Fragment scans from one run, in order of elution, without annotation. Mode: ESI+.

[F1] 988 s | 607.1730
132.9261 | 7 / 148.9455 | 5 / 162.9725 | 82 / 180.9905 | 6 / 207.0322 | 6 / 236.9839 | 100 / 280.9505 | 5 / 311.0294 | 85 / 355.0330 | 4 / 385.0063 | 78 / 429.0305 | 5

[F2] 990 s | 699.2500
184.1923 | 9 / 263.1847 | 12 / 327.1260 | 15 / 363.0549 | 4 / 378.9666 | 6 / 431.0658 | 10 / 437.2153 | 7 / 511.1874 | 5 / 513.3540 | 6 / 515.5265 | 10 / 517.9255 | 4 / 536.6292 | 13 / 537.3646 | 10 / 604.3136 | 7 / 612.3839 | 15 / 617.4597 | 5 / 639.4969 | 100 / 640.5632 | 68 / 641.4654 | 20 / 673.5369 | 35

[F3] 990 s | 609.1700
147.0660 | 4 / 149.0448 | 26 / 151.0411 | 4 / 163.0605 | 100 / 164.0602 | 13 / 165.0570 | 20 / 167.0550 | 4 / 181.0710 | 22 / 183.0675 | 5 / 207.0325 | 5 / 221.0842 | 8 / 225.0427 | 16 / 226.0436 | 5 / 227.0388 | 7 / 237.0795 | 54 / 238.0800 | 13 / 239.0760 | 24 / 241.0384 | 5 / 281.0510 | 19 / 282.0514 | 6 / 283.0479 | 19 / 299.0632 | 12 / 300.0611 | 5 / 301.0592 | 13 / 311.0975 | 12 / 312.0988 | 6 / 313.0957 | 8 / 343.0141 | 3

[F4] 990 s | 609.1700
132.9900 | 7 / 149.0260 | 7 / 163.0786 | 100 / 164.0205 | 22 / 165.0318 | 25 / 181.2035 | 5 / 207.0456 | 3 / 237.0896 | 90 / 238.1528 | 34 / 239.1161 | 46 / 282.2507 | 3 / 283.1379 | 3 / 311.0919 | 67 / 312.1263 | 35 / 313.1232 | 50 / 355.1632 | 5 / 385.1358 | 37 / 386.0995 | 30 / 387.1001 | 80 / 431.1222 | 5 / 505.0907 | 5 / 591.3005 | 6 / 592.4183 | 4

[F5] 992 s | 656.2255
237.0909 | 21 / 311.1273 | 3 / 371.1192 | 3 / 606.5179 | 13 / 607.1611 | 100

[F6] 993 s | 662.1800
130.0696 | 1 / 163.0609 | 1 / 175.9675 | 1 / 237.0796 | 8 / 238.0801 | 7 / 239.0759 | 19 / 240.0773 | 8 / 241.0724 | 7 / 242.0741 | 1 / 313.0955 | 1 / 314.0932 | 1 / 615.4457 | 1 / 652.0585 | 1 / 662.1828 | 100

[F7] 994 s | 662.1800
239.1630 | 5 / 240.1898 | 3 / 610.9634 | 6 / 612.2931 | 14 / 613.1570 | 100

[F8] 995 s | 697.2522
165.0234 | 3 / 181.1048 | 3 / 342.2749 | 3 / 355.0726 | 4 / 363.2098 | 3 / 461.3322 | 7 / 493.2271 | 5 / 495.1335 | 6 / 514.5106 | 10 / 515.8956 | 5 / 516.6034 | 9 / 517.5069 | 24 / 534.3922 | 4 / 535.5035 | 5 / 597.3444 | 5 / 638.4355 | 100 / 639.1909 | 9 / 640.2469 | 4 / 641.3582 | 6 / 649.2511 | 4 / 667.5338 | 3 / 675.9116 | 8 / 679.2456 | 33 / 680.5150 | 14

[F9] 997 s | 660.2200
163.0607 | 8 / 165.0569 | 5 / 237.0796 | 93 / 238.0802 | 48 / 239.0760 | 100 / 240.0776 | 24 / 241.0730 | 13 / 313.0954 | 9 / 519.4990 | 3

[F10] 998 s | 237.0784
87.0605 | 4 / 103.9778 | 39 / 123.0439 | 18 / 127.1454 | 5 / 135.1204 | 5 / 137.0550 | 5 / 141.0193 | 6 / 149.0685 | 5 / 162.9156 | 8 / 173.1203 | 4 / 175.1414 | 7 / 177.0641 | 38 / 178.1782 | 13 / 179.1178 | 17 / 191.2201 | 11 / 193.0188 | 4 / 195.0180 | 9 / 200.9944 | 25 / 209.1827 | 3 / 218.0284 | 14 / 219.1104 | 100 / 220.0772 | 13

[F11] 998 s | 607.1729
147.0654 | 3 / 149.0448 | 21 / 163.0605 | 100 / 181.0712 | 18 / 207.0320 | 5 / 221.0844 | 11 / 225.0428 | 19 / 237.0795 | 56 / 241.0384 | 4 / 281.0512 | 30 / 297.0463 | 4 / 299.0618 | 22 / 311.0983 | 21 / 341.0191 | 5 / 355.0693 | 4 / 359.0281 | 4 / 385.1189 | 4 / 495.2662 | 5

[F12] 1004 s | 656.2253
237.0223 | 21 / 311.0461 | 5 / 371.0061 | 4 / 606.4456 | 10 / 607.0966 | 100

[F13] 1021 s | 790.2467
147.0657 | 3 / 149.0449 | 16 / 184.0734 | 54 / 207.0320 | 3 / 221.0856 | 4 / 223.0634 | 13 / 225.0434 | 10 / 237.0795 | 66 / 266.9987 | 12 / 281.0514 | 35 / 285.0096 | 27 / 299.0614 | 26 / 311.0992 | 4 / 341.0178 | 42 / 355.0703 | 100 / 359.0287 | 30 / 371.1006 | 5 / 415.0365 | 12 / 429.0899 | 14

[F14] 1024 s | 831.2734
183.9993 | 100 / 185.0979 | 5 / 250.1972 | 18 / 251.1699 | 5 / 476.4548 | 4 / 488.0195 | 6 / 488.6707 | 14 / 489.5416 | 14 / 506.4612 | 22 / 507.6003 | 6 / 576.2757 | 6 / 669.0262 | 4 / 711.5955 | 9 / 771.4794 | 23 / 772.6688 | 44 / 784.3888 | 3 / 795.6061 | 5 / 812.9116 | 3

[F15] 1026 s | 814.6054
146.9818 | 42 / 184.0733 | 18 / 513.2350 | 4 / 609.4874 | 22 / 631.4698 | 100 / 755.4619 | 12 / 814.5936 | 8

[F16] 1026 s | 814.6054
629.4407 | 10 / 631.3932 | 16 / 755.3494 | 100 / 756.4393 | 84

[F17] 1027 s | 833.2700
184.0331 | 30 / 185.0343 | 18 / 250.2838 | 17 / 355.9741 | 24 / 476.2858 | 19 / 486.2291 | 16 / 489.2460 | 29 / 490.1431 | 44 / 506.3929 | 22 / 507.5469 | 23 / 508.3685 | 18 / 564.0197 | 18 / 579.2134 | 16 / 580.0015 | 37 / 635.1113 | 35 / 636.1876 | 28 / 654.1833 | 24 / 711.6839 | 23 / 728.0699 | 17 / 742.0840 | 28 / 746.4316 | 16 / 772.4450 | 21 / 773.5971 | 100 / 774.4459 | 49 / 775.3647 | 22 / 787.3466 | 17 / 814.8291 | 38 / 815.7243 | 45

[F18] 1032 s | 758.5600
184.0226 | 100 / 185.0353 | 27 / 186.0030 | 10

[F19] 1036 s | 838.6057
653.5226 | 100 / 778.5564 | 5 / 779.6707 | 6 / 780.5325 | 70 / 791.5774 | 4 / 802.7352 | 7 / 806.6610 | 3

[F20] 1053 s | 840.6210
227.1631 | 4 / 502.2067 | 8 / 654.5300 | 6 / 655.4728 | 23 / 657.5392 | 13 / 742.5013 | 3 / 753.5227 | 4 / 755.2429 | 4 / 777.6555 | 3 / 780.6528 | 9 / 781.5364 | 42 / 782.5149 | 100 / 796.6012 | 4 / 804.5201 | 5 / 820.5853 | 5 / 822.5431 | 6

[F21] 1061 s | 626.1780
149.0450 | 8 / 163.0607 | 7 / 221.0846 | 18 / 237.0796 | 26 / 239.0953 | 6 / 266.9992 | 5 / 281.0514 | 16 / 285.0099 | 10 / 299.0620 | 11 / 355.0702 | 100 / 371.0653 | 7 / 400.9847 | 11 / 415.0372 | 9 / 418.9955 | 3 / 489.0565 | 4

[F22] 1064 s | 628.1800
149.0449 | 10 / 163.0607 | 11 / 221.0846 | 20 / 222.0853 | 5 / 223.0809 | 8 / 237.0796 | 26 / 238.0797 | 9 / 239.0774 | 10 / 266.9992 | 4 / 281.0512 | 13 / 282.0520 | 6 / 283.0486 | 10 / 285.0098 | 7 / 287.0073 | 5 / 299.0626 | 9 / 300.0608 | 4 / 301.0589 | 8 / 355.0703 | 66 / 356.0708 | 46 / 357.0679 | 100 / 373.0616 | 6 / 401.9855 | 5 / 402.9825 | 11 / 415.0378 | 4 / 416.0373 | 4 / 417.0352 | 11 / 420.9930 | 3 / 491.0552 | 6

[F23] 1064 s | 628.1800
237.0962 | 64 / 238.0863 | 25 / 239.0981 | 33 / 341.3315 | 19 / 342.3724 | 6 / 355.0607 | 58 / 356.0861 | 41 / 357.0910 | 100 / 373.1246 | 4 / 577.4251 | 6 / 578.9528 | 93 / 595.0987 | 26 / 611.0195 | 34

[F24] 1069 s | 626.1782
149.0448 | 6 / 163.0605 | 7 / 221.0843 | 16 / 237.0794 | 22 / 239.0951 | 5 / 266.9990 | 4 / 281.0512 | 15 / 285.0096 | 7 / 299.0616 | 10 / 355.0699 | 100 / 371.0649 | 6 / 400.9841 | 8 / 415.0369 | 8 / 489.0556 | 4

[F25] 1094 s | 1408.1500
703.5541 | 87 / 704.5214 | 100 / 705.5027 | 20 / 717.5784 | 3 / 718.5421 | 3 / 886.5995 | 53 / 887.5836 | 75 / 888.5610 | 17

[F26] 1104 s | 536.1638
147.0657 | 14 / 149.0449 | 50 / 167.0556 | 7 / 221.0844 | 15 / 223.0638 | 11 / 225.0429 | 3 / 239.0953 | 4 / 281.0513 | 100 / 299.0618 | 70 / 326.9659 | 12 / 341.0178 | 17 / 344.9766 | 17 / 355.0701 | 3 / 359.0289 | 12 / 415.0370 | 55 / 503.1078 | 4

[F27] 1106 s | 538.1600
147.0656 | 21 / 149.0448 | 83 / 150.0439 | 11 / 151.0415 | 22 / 167.0556 | 9 / 221.0842 | 16 / 223.0656 | 14 / 225.0590 | 6 / 281.0511 | 86 / 282.0516 | 39 / 283.0484 | 100 / 299.0614 | 52 / 300.0618 | 28 / 301.0592 | 70 / 327.9669 | 6 / 328.9629 | 17 / 341.0167 | 7 / 342.0174 | 6 / 343.0153 | 19 / 344.9768 | 9 / 345.9780 | 6 / 346.9739 | 22 / 359.0304 | 6 / 361.0263 | 15 / 415.0358 | 13 / 416.0365 | 14 / 417.0349 | 95 / 505.1080 | 8

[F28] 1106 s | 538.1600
281.0150 | 9 / 282.0099 | 4 / 282.9953 | 13 / 504.1798 | 3 / 505.0430 | 44 / 521.0267 | 100

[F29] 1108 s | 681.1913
162.9858 | 10 / 207.0703 | 8 / 237.0966 | 100 / 311.0983 | 12 / 385.1255 | 11 / 459.1009 | 11

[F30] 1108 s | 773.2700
128.8267 | 3 / 170.9654 | 3 / 184.0730 | 100 / 185.0767 | 27 / 186.0781 | 12 / 237.2647 | 3 / 423.8960 | 3 / 529.4597 | 3 / 709.7913 | 4

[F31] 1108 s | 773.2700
184.0829 | 100 / 185.0691 | 16 / 186.0570 | 7 / 388.2016 | 7 / 389.2696 | 3 / 410.3478 | 3 / 503.2043 | 3 / 550.1852 | 5 / 555.7554 | 6 / 629.5065 | 7 / 649.6956 | 4 / 654.0784 | 6 / 712.3785 | 12 / 713.4633 | 51 / 714.5512 | 30 / 744.1129 | 5 / 754.6420 | 4 / 755.5505 | 3

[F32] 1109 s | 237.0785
89.1155 | 15 / 104.0506 | 100 / 105.1314 | 10 / 109.1131 | 19 / 112.9924 | 6 / 125.0971 | 10 / 133.1371 | 18 / 163.1281 | 4 / 172.1777 | 7 / 177.1278 | 11 / 179.1422 | 13 / 189.2057 | 4 / 219.2456 | 65 / 223.1216 | 17

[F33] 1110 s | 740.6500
183.9722 | 100 / 184.9407 | 26 / 185.9696 | 9 / 710.6964 | 11 / 722.5833 | 17

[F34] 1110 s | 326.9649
69.0518 | 15 / 114.0355 | 41 / 123.1113 | 29 / 133.1191 | 22 / 137.0866 | 50 / 147.0104 | 16 / 153.0815 | 23 / 163.1764 | 25 / 177.0387 | 27 / 179.0952 | 22 / 185.1232 | 85 / 211.1185 | 20 / 217.2144 | 13 / 221.0990 | 31 / 239.2579 | 29 / 251.0938 | 62 / 252.9688 | 62 / 263.3132 | 20 / 267.1518 | 24 / 271.7923 | 47 / 281.2398 | 100 / 283.3475 | 20 / 285.0107 | 18 / 293.2647 | 38 / 295.1870 | 19 / 308.2739 | 55 / 309.1106 | 46 / 309.7514 | 22

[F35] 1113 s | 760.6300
146.9819 | 10 / 184.0734 | 52 / 185.0770 | 12 / 186.0779 | 4 / 577.5628 | 100 / 701.5562 | 52 / 760.6320 | 5

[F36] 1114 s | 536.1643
147.0656 | 15 / 149.0448 | 50 / 167.0554 | 6 / 221.0843 | 14 / 223.0636 | 11 / 225.0427 | 3 / 239.0948 | 4 / 281.0510 | 100 / 299.0615 | 72 / 326.9654 | 12 / 341.0175 | 14 / 344.9763 | 16 / 359.0285 | 12 / 415.0367 | 56 / 503.1076 | 4

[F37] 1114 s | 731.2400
184.0461 | 100 / 185.1095 | 19 / 186.1293 | 3 / 237.1042 | 6 / 238.1415 | 3 / 681.5054 | 9 / 682.1913 | 67 / 712.6292 | 14 / 713.6443 | 3

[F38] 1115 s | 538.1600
147.0654 | 23 / 149.0447 | 80 / 150.0436 | 11 / 151.0415 | 22 / 167.0558 | 9 / 221.0845 | 15 / 223.0695 | 11 / 225.0565 | 7 / 281.0511 | 88 / 282.0513 | 46 / 283.0482 | 100 / 299.0612 | 66 / 300.0618 | 26 / 301.0590 | 75 / 326.9637 | 6 / 327.9687 | 7 / 328.9624 | 20 / 341.0171 | 8 / 343.0153 | 19 / 344.9767 | 8 / 345.9770 | 8 / 346.9727 | 24 / 357.0658 | 6 / 359.0261 | 7 / 361.0257 | 19 / 415.0360 | 10 / 416.0366 | 10 / 417.0346 | 81

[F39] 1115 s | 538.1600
281.0884 | 11 / 282.0941 | 4 / 283.0606 | 12 / 505.0993 | 47 / 519.9437 | 6 / 521.1022 | 100

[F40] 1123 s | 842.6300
657.6212 | 17 / 659.5638 | 10 / 745.5338 | 3 / 783.5216 | 54 / 784.5220 | 97 / 804.4250 | 100 / 805.4391 | 31 / 820.6450 | 3 / 824.6683 | 5

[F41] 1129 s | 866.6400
355.0504 | 6 / 356.0284 | 5 / 357.0632 | 8 / 683.4566 | 4 / 781.6270 | 3 / 808.5468 | 100 / 816.3463 | 4 / 817.1734 | 13 / 831.1172 | 6

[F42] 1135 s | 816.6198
184.0076 | 6 / 504.3166 | 3 / 631.5889 | 31 / 675.5065 | 25 / 757.3903 | 5 / 758.5524 | 100 / 799.7733 | 4

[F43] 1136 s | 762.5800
124.9997 | 4 / 184.0733 | 100 / 185.0769 | 43 / 186.0777 | 47 / 187.0813 | 9

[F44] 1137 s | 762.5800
183.9953 | 100 / 185.0282 | 55 / 186.0456 | 58 / 187.0155 | 17

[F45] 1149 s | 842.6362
125.0013 | 5 / 145.9901 | 4 / 146.9818 | 38 / 152.0770 | 4 / 175.7951 | 4 / 177.0858 | 6 / 184.0732 | 100 / 260.1808 | 4 / 315.2230 | 4 / 441.1639 | 4 / 511.1580 | 4 / 637.5173 | 17 / 641.6804 | 4 / 659.5002 | 92 / 783.4905 | 21 / 786.2517 | 4 / 811.6020 | 4

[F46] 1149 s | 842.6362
657.4296 | 4 / 659.5716 | 16 / 783.4205 | 100 / 784.5245 | 48

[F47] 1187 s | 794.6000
184.0396 | 100 / 185.0381 | 18 / 186.0130 | 4 / 526.3609 | 4 / 527.3447 | 8 / 528.3530 | 4 / 611.4949 | 13 / 735.4416 | 55

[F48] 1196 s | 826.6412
184.0457 | 18 / 325.1685 | 7 / 343.1865 | 6 / 462.2891 | 12 / 464.3138 | 12 / 500.3597 | 13 / 502.2448 | 6 / 526.3279 | 5 / 548.3207 | 7 / 585.4054 | 5 / 589.5840 | 7 / 611.6137 | 6 / 641.4941 | 15 / 669.9470 | 6 / 680.7866 | 13 / 681.5751 | 12 / 735.5890 | 6 / 741.4392 | 7 / 764.7188 | 9 / 767.4612 | 75 / 768.5616 | 100 / 783.5171 | 11 / 784.4597 | 20 / 790.8629 | 12 / 791.5814 | 14 / 792.5606 | 14 / 794.4390 | 10 / 808.5296 | 30

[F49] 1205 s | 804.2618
237.0560 | 27 / 533.0987 | 5 / 754.2705 | 11 / 755.1666 | 100

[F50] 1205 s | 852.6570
184.1604 | 10 / 259.2104 | 9 / 415.2963 | 13 / 480.2783 | 10 / 488.2297 | 10 / 490.4803 | 35 / 504.4226 | 12 / 551.4461 | 16 / 562.2480 | 10 / 609.3505 | 11 / 627.5278 | 28 / 711.4051 | 37 / 721.4885 | 16 / 746.6123 | 13 / 767.6387 | 10 / 768.3809 | 26 / 785.2404 | 15 / 792.4755 | 37 / 793.5304 | 100 / 794.5386 | 86 / 797.3967 | 14 / 799.4843 | 11 / 807.0766 | 17 / 816.5807 | 11 / 820.5821 | 10 / 825.2297 | 11 / 834.5378 | 21 / 835.5344 | 30

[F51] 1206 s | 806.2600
163.0604 | 3 / 184.0732 | 8 / 223.0640 | 3 / 237.0794 | 100 / 238.0800 | 27 / 239.0759 | 26 / 311.0980 | 6

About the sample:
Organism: Homo sapiens
Acquired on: LTQ Velos ETD
Clinical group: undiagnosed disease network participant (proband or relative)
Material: blood plasma
Method: LC-MS/MS lipidomics, positive mode
Title: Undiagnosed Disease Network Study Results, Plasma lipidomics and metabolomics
